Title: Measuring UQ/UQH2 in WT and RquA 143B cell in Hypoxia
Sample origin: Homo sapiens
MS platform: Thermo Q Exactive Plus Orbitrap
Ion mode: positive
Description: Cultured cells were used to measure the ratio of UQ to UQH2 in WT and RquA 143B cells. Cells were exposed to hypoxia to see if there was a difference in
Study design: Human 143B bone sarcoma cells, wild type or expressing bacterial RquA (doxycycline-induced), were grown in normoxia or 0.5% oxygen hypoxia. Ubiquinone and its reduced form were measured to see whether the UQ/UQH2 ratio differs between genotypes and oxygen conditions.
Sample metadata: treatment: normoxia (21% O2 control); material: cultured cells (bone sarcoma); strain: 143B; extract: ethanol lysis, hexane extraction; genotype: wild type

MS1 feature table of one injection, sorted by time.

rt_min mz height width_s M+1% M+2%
5.62 804.572 1.3e5 1 - -
5.62 941.708 1.1e5 6 64 -
5.62 622.620 8.0e4 18 - -
5.62 825.779 5.5e4 2 - -
5.62 840.727 5.0e4 5 69 -
5.62 925.753 8.8e4 1 - -
5.62 977.778 4.8e4 9 - -
5.63 784.553 8.1e4 2 - -
5.63 920.762 5.4e4 4 - -
5.63 951.758 4.5e4 7 - -
5.63 864.525 4.3e4 2 - -
5.64 798.732 1.4e5 5 - -
5.64 825.636 9.0e4 6 - -
5.64 825.757 4.4e4 3 - -
5.64 894.741 6.2e4 3 - -
5.64 830.564 1.6e5 101 - -
5.64 787.493 5.7e4 11 - -
5.64 665.642 4.3e4 4 - -
5.65 899.747 1.1e5 2 - -
5.65 799.754 7.2e4 3 - -
5.65 705.581 5.8e4 2 - -
5.65 943.711 5.3e4 8 - -
5.65 729.639 5.2e4 3 - -
5.65 826.626 4.8e4 4 - -
5.65 666.676 4.5e4 4 - -
5.65 823.532 4.3e4 2 - -
5.65 744.504 2.0e5 28 - -
5.65 646.644 1.0e5 2 - -
5.65 617.645 7.9e4 1 - -
5.65 926.781 7.3e4 7 - -
5.65 619.633 6.9e4 37 - -
5.65 921.731 6.3e4 9 - -
5.65 889.671 6.2e4 5 - -
5.65 776.746 6.2e4 5 57 -
5.65 852.665 6.0e4 22 42 -
5.65 967.716 5.6e4 7 - -
5.65 819.566 8.5e4 91 - -
5.65 916.705 7.0e4 1 - -
5.65 814.704 6.5e4 6 - -
5.65 942.722 6.5e4 2 - -
5.65 705.598 5.9e4 5 - -
5.65 606.617 5.5e4 3 - -
5.65 891.687 4.3e4 1 - -
5.65 758.727 4.2e4 4 - -
5.66 745.608 6.5e4 4 - -
5.66 683.413 5.0e4 1 - -
5.66 769.552 2.7e5 36 - -
5.66 848.515 4.4e4 1 - -
5.68 925.778 1.2e5 7 - -
5.68 941.742 6.7e4 4 - -
5.68 705.582 5.4e4 1 - -
5.69 900.778 1.2e5 8 - -
5.69 787.488 5.6e4 4 - -
5.69 798.550 5.4e4 1 - -
5.69 774.530 5.3e4 11 - -
5.69 832.666 5.3e4 2 - -
5.69 785.570 4.7e4 2 - -
5.69 771.506 1.6e5 6 - -
5.69 604.526 6.4e4 61 - -
5.69 606.620 6.0e4 33 - -
5.70 833.567 6.5e4 1 - -
5.70 916.744 7.3e4 6 - -
5.70 800.555 6.8e4 31 - -
5.70 798.532 6.2e4 3 - -
5.70 848.540 5.8e4 2 - -
5.70 894.840 5.4e4 3 - -
5.70 788.629 4.2e4 2 - -
5.71 901.761 4.5e4 1 - -
5.72 797.567 1.5e5 2 - -
5.72 705.582 6.5e4 3 - -
5.72 899.769 2.0e5 8 - -
5.72 772.527 5.7e4 1 - -
5.72 639.638 4.6e4 5 - -
5.72 740.524 7.4e4 1 - -
5.72 807.565 6.7e4 6 - -
5.72 893.701 6.6e4 10 - -
5.72 823.512 4.9e4 6 - -
5.73 915.741 1.2e5 7 - -
5.73 832.561 1.2e5 2 - -
5.73 890.698 6.1e4 4 - -
5.73 638.654 5.6e4 2 - -
5.73 814.523 5.1e4 8 - -
5.73 716.533 4.5e4 2 - -
5.73 875.714 4.2e4 4 - -
5.73 646.641 9.7e4 26 - -
5.73 626.606 6.5e4 6 - -
5.73 892.685 6.2e4 3 - -
5.73 848.540 4.7e4 2 - -
5.73 894.815 4.6e4 1 - -
5.74 715.495 5.8e4 5 - -
5.75 771.523 1.6e5 3 - -
5.75 605.609 1.2e5 27 - -
5.75 784.565 1.2e5 8 - -
5.75 846.536 7.3e4 4 50 -
5.75 873.748 7.2e4 15 - -
5.75 807.566 6.6e4 3 - -
5.75 820.558 6.0e4 15 - -
5.75 892.720 5.1e4 1 - -
5.75 874.763 4.9e4 9 - -
5.75 869.703 4.4e4 2 - -
5.75 740.537 7.7e4 5 - -
5.76 787.624 2.6e5 5 - -
5.76 788.640 1.3e5 5 45 -
5.76 766.696 9.7e4 4 49 -
5.76 771.645 8.9e4 4 - -
5.76 742.543 4.8e4 7 - -
5.76 893.729 4.4e4 1 - -
5.76 792.707 1.5e5 5 46 -
5.76 797.664 7.4e4 3 - -
5.76 798.697 6.4e4 3 - -
5.76 844.736 4.6e4 12 77 -
5.76 870.746 4.9e4 7 - -
5.77 832.586 1.1e5 1 54 -
5.77 814.650 2.1e5 6 - -
5.77 779.151 1.4e5 5 - -
5.78 832.560 1.1e5 9 - -
5.78 867.680 4.5e4 7 39 -
5.78 687.570 4.8e4 5 - -
5.79 763.213 7.7e4 5 53 -
5.79 742.544 4.8e4 9 - -
5.79 839.651 2.5e5 7 - -
5.79 709.549 1.9e5 6 44 17
5.79 783.572 1.7e5 40 - -
5.79 771.502 1.7e5 49 - -
5.79 840.669 1.2e5 5 50 -
5.79 780.155 1.0e5 5 - -
5.79 781.153 9.7e4 5 52 -
5.79 815.654 9.5e4 5 - -
5.79 823.689 9.2e4 8 - -
5.79 818.730 8.6e4 9 63 28
5.79 895.727 6.8e4 2 - -
5.79 718.538 6.8e4 47 - -
5.79 772.524 6.4e4 3 - -
5.79 794.561 6.4e4 52 - -
5.79 802.481 4.9e4 4 - -
5.79 889.717 4.8e4 11 - -
5.79 787.503 5.2e4 5 - -
5.80 797.561 1.4e5 2 - -
5.80 873.583 8.3e4 5 - -
5.81 785.543 5.0e4 11 - -
5.81 911.557 4.4e4 2 - -
5.81 784.550 1.2e5 7 - -
5.81 823.514 4.3e4 1 - -
5.82 638.647 5.8e4 8 - -
5.82 690.535 5.4e4 43 59 -
5.82 896.734 7.4e4 6 - -
5.83 923.772 6.5e4 2 61 -
5.83 969.719 4.7e4 4 - -
5.83 788.512 4.5e4 5 36 -
5.84 798.531 6.4e4 5 - -
5.84 793.564 7.8e4 28 - -
5.84 807.566 6.5e4 4 - -
5.84 659.527 5.1e4 9 - -
5.85 797.596 2.0e5 32 - -
5.85 813.626 7.2e4 1 - -
5.85 969.733 4.4e4 5 - -
5.85 917.699 1.5e5 7 69 -
5.85 891.680 1.4e5 13 - -
5.85 617.633 8.9e4 14 - -
5.85 895.706 7.3e4 2 - -
5.85 833.567 7.2e4 5 - -
5.85 896.749 7.2e4 2 - -
5.85 846.538 6.9e4 31 - -
5.85 864.511 6.1e4 91 - -
5.85 892.695 5.3e4 2 - -
5.85 921.731 4.2e4 1 - -
5.85 772.523 6.5e4 2 - -
5.85 798.548 6.4e4 3 - -
5.85 922.781 5.1e4 8 - -
5.85 774.536 5.0e4 2 - -
5.86 840.555 1.1e5 16 - -
5.87 862.547 6.5e4 4 - -
5.87 841.559 5.9e4 7 73 -
5.87 875.710 5.4e4 7 - -
5.87 807.556 5.1e4 1 - -
5.87 820.544 4.9e4 2 59 -
5.87 867.679 4.6e4 5 - -
5.88 802.460 5.1e4 7 - -
5.88 833.591 5.1e4 7 - -
5.89 766.551 1.5e5 42 - -
5.89 784.548 1.1e5 3 - -
5.89 772.523 7.2e4 25 - -
5.89 767.581 7.1e4 5 - -
5.89 833.567 6.6e4 2 - -
5.89 814.512 6.6e4 4 - -
5.89 638.639 5.6e4 2 - -
5.89 893.713 5.5e4 13 - -
5.89 892.722 5.1e4 1 - -
5.89 921.729 4.9e4 9 - -
5.89 761.593 4.7e4 38 - -
5.89 849.692 4.4e4 15 - -
5.90 784.567 1.1e5 1 - -
5.90 905.648 7.9e4 6 - -
5.90 793.559 7.3e4 1 - -
5.90 705.597 6.1e4 6 - -
5.90 713.553 5.1e4 5 - -
5.90 807.573 4.6e4 1 - -
5.90 909.538 4.2e4 3 - -
5.92 904.648 2.5e5 5 - -
5.92 866.680 1.2e5 10 - -
